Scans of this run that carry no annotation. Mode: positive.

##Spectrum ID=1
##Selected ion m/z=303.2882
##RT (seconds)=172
n	peak_mz	Intensity %
1	57.0743	30
2	59.0635	100
3	71.0906	29
4	88.1124	40
5	89.0634	39
6	104.9939	44
7	107.0714	97
8	138.9668	67
9	145.1028	23
10	147.1142	23
11	165.0872	24
12	219.1191	25
13	220.1201	35
14	226.1264	36
15	243.1003	30
16	244.1518	65
17	247.0671	30
18	251.9675	38
19	258.1085	23
20	262.9884	23
21	268.2376	23
22	285.1470	32
23	285.1668	42
24	285.2276	24
25	285.2955	72
26	286.1458	68
27	286.1830	32
28	286.2284	90
END

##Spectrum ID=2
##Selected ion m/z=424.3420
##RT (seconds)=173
n	peak_mz	Intensity %
1	95.0867	3
2	105.0695	3
3	119.0853	4
4	121.1009	5
5	131.0860	4
6	133.1004	6
7	135.1173	4
8	145.1025	3
9	147.1169	3
10	159.1169	3
11	161.1330	2
12	171.1166	3
13	175.1489	2
14	185.1312	3
15	189.1639	3
16	203.1795	6
17	205.1948	3
18	215.1787	3
19	217.1944	6
20	231.2104	2
21	239.1504	6
22	297.2585	15
23	315.2703	40
24	333.2800	4
25	389.3059	15
26	407.3160	100
27	407.4123	3
28	424.3458	54
END

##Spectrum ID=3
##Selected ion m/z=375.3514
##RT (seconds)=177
n	peak_mz	Intensity %
1	69.0712	2
2	81.0704	2
3	83.0861	2
4	95.0861	3
5	121.1013	5
6	122.1047	3
7	135.1171	5
8	136.1201	4
9	149.1320	3
10	150.1348	3
11	247.2426	5
12	248.2455	27
13	265.2531	12
14	266.2562	61
15	283.2644	2
16	284.2664	9
17	340.2937	92
18	357.3029	2
19	358.3043	100
END

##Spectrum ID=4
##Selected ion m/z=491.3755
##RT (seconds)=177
n	peak_mz	Intensity %
1	59.0622	3
2	89.0596	2
3	100.1113	1
4	101.1082	2
5	133.0856	2
6	177.1118	2
7	250.0621	5
8	288.0620	1
9	306.1263	11
10	321.2120	4
11	323.1099	2
12	353.2207	1
13	362.1871	29
14	370.7355	2
15	379.1650	4
16	395.2612	2
17	409.2990	2
18	418.2505	21
19	429.2770	2
20	431.2281	1
21	431.2432	2
22	431.2968	3
23	435.2356	2
24	455.2694	2
25	456.3515	10
26	474.3130	59
27	482.8589	12
28	491.3751	100
END

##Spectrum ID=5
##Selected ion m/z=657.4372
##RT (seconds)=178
n	peak_mz	Intensity %
1	301.1405	100
2	379.2820	37
END

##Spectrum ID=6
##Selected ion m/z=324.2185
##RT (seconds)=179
n	peak_mz	Intensity %
1	84.0824	4
2	113.0614	3
3	115.0739	3
4	123.0825	1
5	131.0671	3
6	133.1061	2
7	149.0219	51
8	181.0579	1
9	205.0864	22
10	223.1050	5
11	242.2510	3
12	265.1656	2
13	279.1571	44
14	282.1553	8
15	282.1947	2
16	289.1708	4
17	306.2928	3
18	307.2411	7
19	307.2621	5
20	324.2198	100
END

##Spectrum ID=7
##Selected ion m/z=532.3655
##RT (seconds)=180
n	peak_mz	Intensity %
1	59.0635	8
2	213.1119	1
3	231.1207	1
4	397.2440	3
5	398.2435	5
6	398.2757	2
7	483.3592	4
8	497.3703	3
9	497.3910	9
10	497.4291	4
11	514.3842	2
12	515.3417	4
13	532.3699	100
END

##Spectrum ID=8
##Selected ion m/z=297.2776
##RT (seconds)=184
n	peak_mz	Intensity %
1	121.0252	3
2	122.0311	4
3	149.0220	92
4	150.0264	100
5	163.1521	2
6	205.0859	10
7	206.0888	28
8	255.1371	3
9	279.1540	4
10	280.1632	46
11	297.2805	11
END

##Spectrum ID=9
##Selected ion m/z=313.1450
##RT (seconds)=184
n	peak_mz	Intensity %
1	65.0403	2
2	91.0543	73
3	149.0222	100
4	205.0856	29
5	212.1262	2
6	239.0691	5
7	271.1582	2
8	281.2512	6
9	295.3203	2
10	296.1980	4
11	313.1445	39
END

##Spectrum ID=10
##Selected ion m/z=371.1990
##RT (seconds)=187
n	peak_mz	Intensity %
1	57.0742	7
2	59.0620	78
3	69.0682	5
4	95.0836	6
5	101.0574	6
6	123.0794	7
7	123.1201	3
8	129.0516	22
9	149.1268	7
10	211.1107	4
11	259.1870	10
12	261.2482	4
13	261.2627	11
14	279.2750	16
15	281.0504	10
16	325.3266	57
17	326.3301	81
18	329.2383	11
19	330.2404	44
20	330.2594	11
21	353.2661	14
22	353.3042	14
23	353.3331	35
24	354.3082	20
25	354.3467	35
26	355.0937	11
27	355.2267	21
28	371.1995	100
END

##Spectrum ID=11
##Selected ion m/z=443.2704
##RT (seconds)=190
n	peak_mz	Intensity %
1	123.1160	4
2	256.2660	8
3	309.2100	34
4	322.3114	2
5	323.2263	100
6	383.2515	23
7	425.3716	22
END

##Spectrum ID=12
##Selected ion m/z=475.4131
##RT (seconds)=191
n	peak_mz	Intensity %
1	57.0735	4
2	59.0630	56
3	81.0754	4
4	88.1091	6
5	181.9494	8
6	250.0629	12
7	251.0484	53
8	301.2125	8
9	306.1241	16
10	307.1025	33
11	307.1272	12
12	328.3013	5
13	338.1963	3
14	362.1844	28
15	363.1713	100
16	367.2749	8
17	398.1410	9
18	415.2521	18
19	415.2778	12
20	419.2299	47
21	434.1776	6
22	434.1976	33
23	434.2283	9
24	440.3454	45
25	440.3637	15
26	440.3896	6
27	457.3726	3
28	458.4009	13
END

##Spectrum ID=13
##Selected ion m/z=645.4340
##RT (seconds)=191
n	peak_mz	Intensity %
1	213.1087	3
2	301.1403	100
3	367.2778	11
4	585.3984	5
5	610.4634	2
6	645.4435	43
END

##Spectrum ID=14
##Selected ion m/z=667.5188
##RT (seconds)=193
n	peak_mz	Intensity %
1	309.2120	15
2	323.2256	35
3	323.3132	8
4	351.3063	3
5	383.2458	4
6	551.4965	1
7	552.5096	19
8	607.4962	38
9	649.5061	1
10	667.5193	100
END

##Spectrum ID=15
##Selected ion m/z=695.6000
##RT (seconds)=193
n	peak_mz	Intensity %
1	339.2891	4
2	350.3079	4
3	351.3081	100
4	580.5387	38
5	635.3964	2
6	635.4864	4
7	635.5179	3
8	677.4304	2
9	677.4744	3
10	695.5967	36
END

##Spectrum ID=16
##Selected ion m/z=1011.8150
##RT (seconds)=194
n	peak_mz	Intensity %
1	309.2109	6
2	383.2459	2
3	541.3579	3
4	565.3730	2
5	635.4900	3
6	667.5182	100
7	705.4564	4
8	727.4739	3
9	727.4982	2
10	727.5396	11
11	727.5972	2
12	891.7632	3
13	951.6498	3
14	951.6707	9
15	951.7179	10
16	951.7679	5
17	951.8040	3
18	951.8580	4
19	952.3697	3
20	1011.8270	53
END

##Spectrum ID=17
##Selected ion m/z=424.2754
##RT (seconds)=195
n	peak_mz	Intensity %
1	237.1504	3
2	239.1498	6
3	323.2244	100
4	342.2071	2
5	364.2545	7
6	383.2438	10
7	383.2838	4
8	407.3315	2
9	424.2810	3
END

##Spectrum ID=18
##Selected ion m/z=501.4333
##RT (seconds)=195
n	peak_mz	Intensity %
1	59.0637	37
2	111.0899	10
3	137.0579	7
4	142.9382	8
5	323.2229	100
6	339.2864	20
7	340.2936	13
8	381.1838	59
9	381.2770	8
10	382.2629	27
11	383.2536	24
12	402.3119	9
13	405.2160	20
14	415.2844	9
15	416.2773	9
16	441.1975	9
17	441.2440	10
18	441.2643	4
19	441.2927	51
20	441.3235	6
21	443.3688	15
22	448.4146	6
23	452.3369	9
24	466.2873	9
25	466.4016	12
26	483.4039	6
27	484.3416	6
28	501.4314	48
END

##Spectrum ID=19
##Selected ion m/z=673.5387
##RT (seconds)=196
n	peak_mz	Intensity %
1	227.1295	16
2	228.1325	8
3	329.2429	100
4	339.2877	7
5	357.2727	8
6	367.2839	14
7	381.2293	9
8	382.2316	13
9	389.2494	8
10	393.3034	8
11	395.2743	7
12	395.2960	5
13	395.3114	11
14	399.2408	26
15	400.2420	22
16	467.3800	8
17	468.3828	18
18	483.3583	15
19	484.3495	6
20	484.3726	17
21	532.4157	11
22	575.5053	12
23	590.1235	5
24	613.5047	66
25	631.5287	8
26	638.4712	77
27	656.4673	12
28	656.4887	10
END

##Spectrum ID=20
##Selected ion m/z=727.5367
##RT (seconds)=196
n	peak_mz	Intensity %
1	301.1346	3
2	309.2047	9
3	323.2260	57
4	329.2307	5
5	329.2458	9
6	339.2910	7
7	383.2504	10
8	383.3024	4
9	411.2443	19
10	411.2679	5
11	411.3093	12
12	411.3292	6
13	413.2527	4
14	413.2701	11
15	443.2544	6
16	443.2749	12
17	449.3266	4
18	449.3538	4
19	607.4979	97
20	612.5783	3
21	667.5240	100
22	667.5812	8
23	683.4048	4
24	683.4327	7
25	710.4739	2
26	710.5303	12
27	710.5713	2
28	727.5349	55
END

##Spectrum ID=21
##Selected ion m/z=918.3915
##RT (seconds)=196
n	peak_mz	Intensity %
1	689.2423	3
2	767.2885	3
3	783.2901	3
4	807.3249	27
5	901.3643	100
6	918.3913	22
END

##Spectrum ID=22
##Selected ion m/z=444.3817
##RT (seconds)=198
n	peak_mz	Intensity %
1	59.0623	29
2	185.1127	1
3	301.1429	1
4	323.2249	1
5	324.2280	8
6	324.3052	1
7	335.2970	1
8	345.2781	1
9	355.2506	1
10	363.2945	3
11	377.2998	1
12	384.2421	2
13	384.2687	1
14	384.2989	1
15	395.3174	2
16	399.2453	1
17	409.3504	1
18	409.3658	1
19	426.3428	1
20	426.3685	1
21	427.3320	3
22	427.3711	4
23	444.3795	100
END

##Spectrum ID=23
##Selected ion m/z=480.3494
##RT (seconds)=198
n	peak_mz	Intensity %
1	59.0631	1
2	88.1131	4
3	89.1159	1
4	155.0101	1
5	167.9929	5
6	207.0298	1
7	223.0697	1
8	308.3282	18
9	326.3399	8
10	338.2125	1
11	339.2887	3
12	379.2126	2
13	399.3602	1
14	406.3062	1
15	406.3348	1
16	406.3759	1
17	420.1966	1
18	420.2714	2
19	420.3070	1
20	421.3163	1
21	439.3133	14
22	439.3494	1
23	445.3504	2
24	462.2644	2
25	462.3358	10
26	462.4246	2
27	463.3994	7
28	480.3475	100
END

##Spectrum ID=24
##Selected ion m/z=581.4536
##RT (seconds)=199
n	peak_mz	Intensity %
1	59.0617	10
2	123.0840	1
3	265.1250	1
4	279.1641	1
5	301.1411	19
6	302.1476	22
7	303.1461	15
8	303.1718	1
9	303.2210	1
10	408.2888	1
11	413.2590	2
12	421.3218	1
13	437.2476	3
14	437.2730	3
15	459.2296	1
16	476.2244	1
17	477.2344	1
18	491.3151	1
19	519.1801	1
20	519.2506	6
21	521.2049	1
22	521.2532	3
23	521.3097	2
24	521.3333	2
25	523.4064	1
26	563.4817	3
27	581.4534	100
END

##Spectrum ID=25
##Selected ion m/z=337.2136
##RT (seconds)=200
n	peak_mz	Intensity %
1	59.0626	100
2	279.0919	3
3	293.2960	3
4	320.3069	3
5	320.3348	2
6	337.2097	50
END

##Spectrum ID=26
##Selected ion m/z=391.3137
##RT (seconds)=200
n	peak_mz	Intensity %
1	71.0872	3
2	113.1326	3
3	121.0286	2
4	149.0231	100
5	167.0335	13
6	261.1491	2
7	279.1592	8
END

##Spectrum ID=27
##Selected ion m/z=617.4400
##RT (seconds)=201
n	peak_mz	Intensity %
1	300.1861	2
2	301.1416	100
3	339.2863	21
4	617.4453	31
END

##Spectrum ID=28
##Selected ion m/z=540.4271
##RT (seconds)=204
n	peak_mz	Intensity %
1	131.0865	1
2	145.0993	2
3	149.0974	2
4	163.1156	3
5	165.0904	11
6	179.1099	2
7	189.0923	3
8	191.1058	33
9	193.0869	3
10	207.1018	4
11	209.1172	5
12	211.0980	8
13	217.0881	2
14	235.0963	13
15	253.1060	40
16	271.1156	8
17	461.4040	2
18	505.3920	7
19	522.4053	2
20	522.4201	3
21	523.4014	71
22	540.4308	100
END

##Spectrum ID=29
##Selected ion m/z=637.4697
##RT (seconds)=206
n	peak_mz	Intensity %
1	89.0594	2
2	133.0856	4
3	175.0977	1
4	177.1120	3
5	221.1378	2
6	243.1494	1
7	265.1649	1
8	309.1903	1
9	333.7816	1
10	341.3396	1
11	353.2255	1
12	358.3708	1
13	359.3633	2
14	385.3657	2
15	494.2999	1
16	502.8148	1
17	517.1790	1
18	529.3289	1
19	626.9341	1
20	628.9589	12
21	629.4611	5
22	635.3947	1
23	635.4207	1
24	637.4678	100
END

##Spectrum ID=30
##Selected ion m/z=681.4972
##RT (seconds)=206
n	peak_mz	Intensity %
1	89.0602	1
2	133.0877	3
3	177.1108	2
4	221.1323	1
5	265.1720	1
6	341.3414	2
7	365.3098	11
8	369.2869	1
9	385.3672	1
10	403.3150	1
11	413.2715	2
12	561.2611	1
13	561.3456	4
14	566.5264	3
15	619.2466	1
16	621.2449	5
17	621.2707	4
18	621.3726	1
19	621.3940	1
20	663.4208	1
21	663.4955	1
22	664.4510	5
23	672.9606	3
24	672.9897	7
25	673.4766	1
26	673.4940	2
27	679.3180	1
28	681.4962	100
END

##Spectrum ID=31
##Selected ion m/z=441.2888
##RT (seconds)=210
n	peak_mz	Intensity %
1	112.9904	2
2	261.1798	1
3	305.2210	4
4	307.2320	22
5	321.2156	4
6	333.2579	3
7	363.2589	6
8	363.3221	2
9	367.3129	1
10	381.2703	61
11	383.3138	7
12	406.3776	2
13	409.3389	2
14	424.3979	3
15	441.2946	100
END

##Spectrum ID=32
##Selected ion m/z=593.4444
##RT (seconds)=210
n	peak_mz	Intensity %
1	89.0598	4
2	131.0735	1
3	133.0847	8
4	155.0965	1
5	177.1117	5
6	199.1249	1
7	221.1325	3
8	243.1525	1
9	341.3426	2
10	353.2046	1
11	355.7963	1
12	385.3701	2
13	398.3279	1
14	429.4051	1
15	435.3134	1
16	441.2660	1
17	458.7876	3
18	459.2783	1
19	459.3063	1
20	533.2837	1
21	562.9177	1
22	564.3552	1
23	573.3431	1
24	584.9299	20
25	585.4308	7
26	585.4540	2
27	591.5616	2
28	593.4406	100
END

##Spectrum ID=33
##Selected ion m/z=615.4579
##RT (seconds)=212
n	peak_mz	Intensity %
1	89.0605	3
2	133.0858	5
3	155.0989	1
4	177.1101	3
5	199.1260	1
6	221.1389	2
7	243.1568	1
8	265.1650	1
9	309.1943	2
10	341.3434	2
11	353.2224	1
12	385.3683	1
13	440.3496	1
14	457.3392	1
15	468.3814	2
16	472.2823	1
17	480.7989	1
18	480.8201	1
19	481.2514	1
20	555.2512	1
21	555.2936	2
22	555.3102	1
23	591.3585	1
24	598.4290	1
25	606.9428	16
26	607.4478	4
27	613.4835	1
28	615.4562	100
END

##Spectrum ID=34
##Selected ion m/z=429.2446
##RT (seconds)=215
n	peak_mz	Intensity %
1	59.0629	12
2	109.1031	1
3	161.1294	2
4	201.1649	1
5	295.1967	2
6	314.2722	1
7	341.0182	2
8	351.3019	2
9	351.3274	1
10	362.3073	3
11	362.3210	4
12	369.2126	2
13	379.3009	8
14	380.3326	5
15	383.3333	2
16	393.3496	2
17	393.3684	1
18	394.2455	5
19	394.3007	1
20	394.3366	1
21	394.3754	3
22	397.3249	2
23	411.2821	2
24	411.3589	14
25	412.1714	2
26	412.3582	6
27	412.3935	2
28	429.2424	100
END

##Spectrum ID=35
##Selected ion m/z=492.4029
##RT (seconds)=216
n	peak_mz	Intensity %
1	60.0841	3
2	100.1138	2
3	101.1084	7
4	102.1282	100
5	149.0241	3
6	251.0497	6
7	307.1124	10
8	363.1754	28
9	391.2835	5
10	411.0865	2
11	419.2377	24
12	457.3569	2
13	475.3041	52
14	492.4039	90
END

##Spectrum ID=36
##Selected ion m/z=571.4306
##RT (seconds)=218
n	peak_mz	Intensity %
1	59.0624	2
2	89.0599	3
3	117.0915	1
4	133.0854	4
5	177.1112	3
6	221.1414	1
7	265.1628	1
8	293.1992	1
9	309.1927	1
10	341.3495	1
11	353.2203	1
12	385.3727	1
13	413.2664	7
14	414.7521	1
15	428.2524	1
16	436.7715	2
17	453.3641	1
18	513.2713	1
19	527.2065	1
20	536.4115	1
21	553.4515	1
22	554.3216	1
23	554.4196	1
24	562.9169	16
25	563.4155	6
26	564.3480	1
27	569.6049	1
28	571.4288	100
END

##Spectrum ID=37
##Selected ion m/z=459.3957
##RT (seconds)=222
n	peak_mz	Intensity %
1	59.0625	64
2	69.0470	7
3	88.1186	2
4	89.1194	3
5	301.1431	17
6	399.2956	3
7	399.3139	2
8	399.3358	4
9	401.3232	2
10	424.4102	4
11	442.3524	5
12	459.3936	100
END

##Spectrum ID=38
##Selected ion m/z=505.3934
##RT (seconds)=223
n	peak_mz	Intensity %
1	59.0603	2
2	71.0875	3
3	85.1010	2
4	87.0444	2
5	89.0596	7
6	115.0823	2
7	124.0785	2
8	133.0854	13
9	134.0842	2
10	155.0974	2
11	177.1112	7
12	199.1247	3
13	221.1399	5
14	341.3371	3
15	353.2133	2
16	362.2195	7
17	370.7404	3
18	371.2311	2
19	385.3637	3
20	432.3912	2
21	459.2763	2
22	470.3621	6
23	488.3589	12
24	496.8777	51
25	497.3727	8
26	497.4112	2
27	503.3160	3
28	505.3914	100
END

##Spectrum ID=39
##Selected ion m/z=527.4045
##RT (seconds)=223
n	peak_mz	Intensity %
1	57.0735	2
2	59.0648	3
3	83.0883	1
4	89.0603	6
5	89.0746	1
6	133.0853	8
7	177.1107	6
8	221.1409	4
9	253.2893	2
10	255.1245	1
11	265.1644	2
12	341.3391	3
13	384.2362	3
14	385.3650	7
15	392.7585	7
16	407.3448	4
17	447.4290	1
18	467.2816	2
19	467.4123	3
20	509.4147	3
21	510.3737	5
22	518.8491	4
23	518.8928	46
24	519.3979	14
25	520.3452	2
26	527.4014	100
END

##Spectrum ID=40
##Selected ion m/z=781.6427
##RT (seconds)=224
n	peak_mz	Intensity %
1	184.0700	2
2	374.3254	1
3	381.2971	70
4	391.3193	13
5	413.2676	22
6	499.3081	2
7	503.4608	1
8	525.2828	2
9	598.5073	2
10	598.5354	3
11	640.4993	1
12	721.5521	3
13	721.5720	3
14	763.4732	1
15	763.5065	3
16	763.5416	2
17	781.6425	100
END

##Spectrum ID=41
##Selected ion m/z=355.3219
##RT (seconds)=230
n	peak_mz	Intensity %
1	57.0752	3
2	59.0637	4
3	85.1028	2
4	91.0515	5
5	97.0995	4
6	113.0223	7
7	127.0841	2
8	133.0980	3
9	139.1127	3
10	149.0194	7
11	149.0315	4
12	199.0753	6
13	205.0762	3
14	240.2315	5
15	255.1432	3
16	265.0606	4
17	271.1075	4
18	279.1649	4
19	282.2812	3
20	295.1978	3
21	303.2981	7
22	303.3127	4
23	320.2514	3
24	321.3165	14
25	337.3350	11
26	338.1969	3
27	338.3078	3
28	338.3446	100
END

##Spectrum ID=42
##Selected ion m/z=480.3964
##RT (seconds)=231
n	peak_mz	Intensity %
1	88.1120	53
2	89.1143	22
3	90.1185	2
4	149.0157	3
5	150.0210	2
6	167.9953	9
7	281.0459	1
8	301.2828	3
9	339.2801	2
10	371.3444	6
11	385.3531	2
12	391.2759	2
13	392.2872	2
14	392.3095	2
15	403.3633	3
16	414.2744	5
17	439.3082	7
18	439.3211	2
19	462.2430	8
20	463.3558	2
21	463.3940	9
22	463.4126	10
23	480.3938	100
END

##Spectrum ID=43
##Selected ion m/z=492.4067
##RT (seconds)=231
n	peak_mz	Intensity %
1	101.1072	3
2	102.1281	100
3	149.0225	3
4	251.0471	4
5	307.1114	6
6	363.1755	16
7	391.2903	4
8	419.2366	9
9	475.3018	28
10	492.4055	67
END

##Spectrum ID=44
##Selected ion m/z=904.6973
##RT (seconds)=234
n	peak_mz	Intensity %
1	769.2978	5
2	809.3293	5
3	886.3738	2
4	887.3768	100
5	888.3810	16
6	904.6899	25
END

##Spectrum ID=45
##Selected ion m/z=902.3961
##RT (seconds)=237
n	peak_mz	Intensity %
1	649.2145	5
2	689.2459	5
3	767.2925	12
4	807.3246	10
5	885.3705	100
6	886.3717	8
7	887.3304	3
8	902.3969	11
END

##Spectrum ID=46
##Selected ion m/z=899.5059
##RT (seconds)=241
n	peak_mz	Intensity %
1	184.0771	6
2	882.6470	3
3	885.3433	2
4	885.3879	9
5	886.4145	2
6	888.3444	4
7	890.3816	4
8	891.3192	3
9	891.3849	100
10	891.4474	2
11	892.3757	66
12	899.4943	3
END

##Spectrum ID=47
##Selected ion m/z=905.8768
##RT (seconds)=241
n	peak_mz	Intensity %
1	768.2977	3
2	769.2957	3
3	770.2992	4
4	771.3069	3
5	810.3334	4
6	885.3747	22
7	886.3763	37
8	887.3768	25
9	888.3815	52
10	889.3842	100
11	903.4064	2
12	905.8751	19
END

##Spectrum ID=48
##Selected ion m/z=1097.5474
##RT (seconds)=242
n	peak_mz	Intensity %
1	391.2894	3
2	767.2927	3
3	807.3273	3
4	885.3713	100
5	886.3750	30
6	902.3936	17
7	902.8852	3
8	903.3941	4
END

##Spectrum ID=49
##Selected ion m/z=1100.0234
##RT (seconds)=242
n	peak_mz	Intensity %
1	391.2837	3
2	767.2996	4
3	807.3290	2
4	885.3676	100
5	886.3747	32
6	887.3757	8
7	888.3777	7
8	902.4036	10
9	903.4078	3
10	904.4117	3
11	904.8693	8
12	904.9036	4
13	905.3853	7
14	907.3516	100
15	908.3571	25
END

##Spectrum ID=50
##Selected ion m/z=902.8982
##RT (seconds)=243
n	peak_mz	Intensity %
1	649.2136	3
2	650.2177	3
3	689.2454	3
4	690.2490	3
5	767.2927	8
6	768.2957	10
7	807.3246	6
8	808.3273	8
9	885.3701	63
10	886.3729	100
11	887.3726	6
12	902.9014	4
END

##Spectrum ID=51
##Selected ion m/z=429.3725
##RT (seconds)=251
n	peak_mz	Intensity %
1	59.0626	36
2	88.1144	2
3	102.1291	1
4	295.1862	3
5	309.1751	3
6	314.2831	5
7	320.3161	2
8	362.3129	1
9	366.3730	1
10	369.3033	2
11	383.3354	4
12	394.2460	2
13	394.2732	2
14	394.3575	1
15	394.3766	2
16	394.3909	2
17	411.3338	1
18	411.3784	5
19	412.2532	1
20	412.3480	5
21	412.3654	1
22	429.3672	100
END

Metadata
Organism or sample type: Mus musculus
Method: QTOF positive mode
Material: macrophages
Treatment: palmitate + oleate
Genotype: wild type
Dataset: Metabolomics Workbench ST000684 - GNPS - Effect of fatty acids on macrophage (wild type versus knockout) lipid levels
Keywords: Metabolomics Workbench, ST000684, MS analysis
